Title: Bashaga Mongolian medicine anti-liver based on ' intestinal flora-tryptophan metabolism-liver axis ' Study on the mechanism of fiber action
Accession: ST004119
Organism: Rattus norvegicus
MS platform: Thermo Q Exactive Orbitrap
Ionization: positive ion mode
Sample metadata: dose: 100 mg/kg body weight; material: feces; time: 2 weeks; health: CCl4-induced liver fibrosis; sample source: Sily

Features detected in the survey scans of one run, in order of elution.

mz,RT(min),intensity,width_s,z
176.9593,0.07,1.4e6,67,-
140.9513,0.07,1.3e6,10,-
131.9299,0.07,1.0e6,67,-
154.9669,0.07,8.5e5,58,-
241.8837,0.07,8.2e5,15,-
178.9907,0.07,4.7e5,73,-
140.9513,0.25,1.1e6,20,-
139.9880,0.25,4.4e5,58,-
159.9625,0.25,1.8e5,15,-
176.4681,0.25,1.7e5,43,-
427.3567,0.29,4.2e5,9,-
159.9622,0.69,2.0e5,33,-
427.3571,0.76,8.3e5,6,1
283.2630,0.76,7.4e5,13,-
411.3619,0.76,4.1e5,13,-
409.3463,0.76,2.7e5,11,-
357.2784,0.76,2.2e5,13,-
297.2788,0.76,2.1e5,13,-
201.2406,1.01,2.1e5,21,-
114.9673,1.05,4.7e5,13,-
141.9649,1.05,3.5e5,9,-
141.9530,1.05,3.1e5,41,-
143.9591,1.12,1.6e6,54,-
221.9307,1.15,1.4e6,13,-
128.0155,1.15,1.2e6,8,-
145.0094,1.15,1.2e6,13,-
259.9905,1.15,5.1e5,8,-
296.9653,1.15,4.9e5,10,-
146.9964,1.15,4.7e5,13,-
237.9712,1.15,3.6e5,8,-
301.8984,1.15,2.9e5,8,-
260.9244,1.15,2.5e5,10,-
237.9081,1.15,2.5e5,13,-
272.9525,1.15,2.4e5,10,-
156.0505,1.15,2.1e5,10,-
190.9887,1.18,2.1e6,8,1
147.0306,1.18,2.1e6,10,-
198.9401,1.18,2.0e6,8,-
102.9707,1.18,2.0e6,10,-
248.9004,1.18,1.8e6,13,-
265.0154,1.18,1.8e6,8,1
182.9622,1.18,1.7e6,10,-
235.9736,1.18,1.5e6,10,-
258.9896,1.18,1.5e6,10,-
400.9385,1.18,1.4e6,8,-
257.9769,1.18,1.4e6,8,-
239.9665,1.18,1.4e6,8,-
268.9477,1.18,1.4e6,8,-
141.0509,1.18,1.4e6,8,1
123.0141,1.18,1.2e6,10,-
142.0350,1.18,1.2e6,8,-
156.0141,1.18,1.2e6,10,-
230.8899,1.18,1.2e6,13,-
287.9590,1.18,1.2e6,8,-
125.0381,1.18,1.1e6,8,-
318.9082,1.18,1.1e6,13,1
222.9786,1.18,1.1e6,8,-
288.9555,1.18,1.0e6,8,-
401.9394,1.18,1.0e6,8,-
214.9121,1.18,9.7e5,10,-
263.0097,1.18,9.2e5,10,-
147.0251,1.18,9.1e5,8,-
124.0414,1.18,8.3e5,8,-
272.9027,1.18,8.0e5,10,-
240.9528,1.18,8.0e5,8,-
261.0053,1.18,7.7e5,8,-
304.9687,1.18,7.6e5,8,-
245.9946,1.18,7.2e5,8,-
230.9275,1.18,6.9e5,8,-
258.9632,1.18,6.7e5,8,-
149.9528,1.18,6.7e5,10,-
242.9505,1.18,6.4e5,8,-
204.9281,1.18,6.3e5,10,-
330.9309,1.18,6.0e5,8,-
300.8974,1.18,5.7e5,13,-
214.9175,1.18,5.6e5,8,-
174.0248,1.18,5.6e5,8,-
270.9453,1.18,5.6e5,8,-
386.8829,1.18,5.4e5,8,-
167.0128,1.18,5.2e5,10,-
284.9252,1.18,5.2e5,6,-
260.9872,1.18,4.7e5,10,-
214.0045,1.18,4.5e5,8,-
269.9485,1.18,4.4e5,6,-
233.9404,1.18,4.4e5,8,-
171.0434,1.18,4.2e5,8,-
183.9630,1.18,4.2e5,8,-
317.9003,1.18,4.1e5,17,-
260.0100,1.18,4.0e5,8,-
266.9109,1.18,3.9e5,10,-
385.8749,1.18,3.9e5,8,-
432.8885,1.18,3.8e5,8,-
246.9784,1.18,3.8e5,8,-
162.9938,1.18,3.8e5,8,-
248.9382,1.18,3.5e5,10,-
290.9136,1.18,3.5e5,15,-
245.9546,1.18,3.5e5,10,-
184.9599,1.18,3.4e5,8,-
271.9163,1.18,3.2e5,15,-
160.0454,1.18,3.2e5,8,-
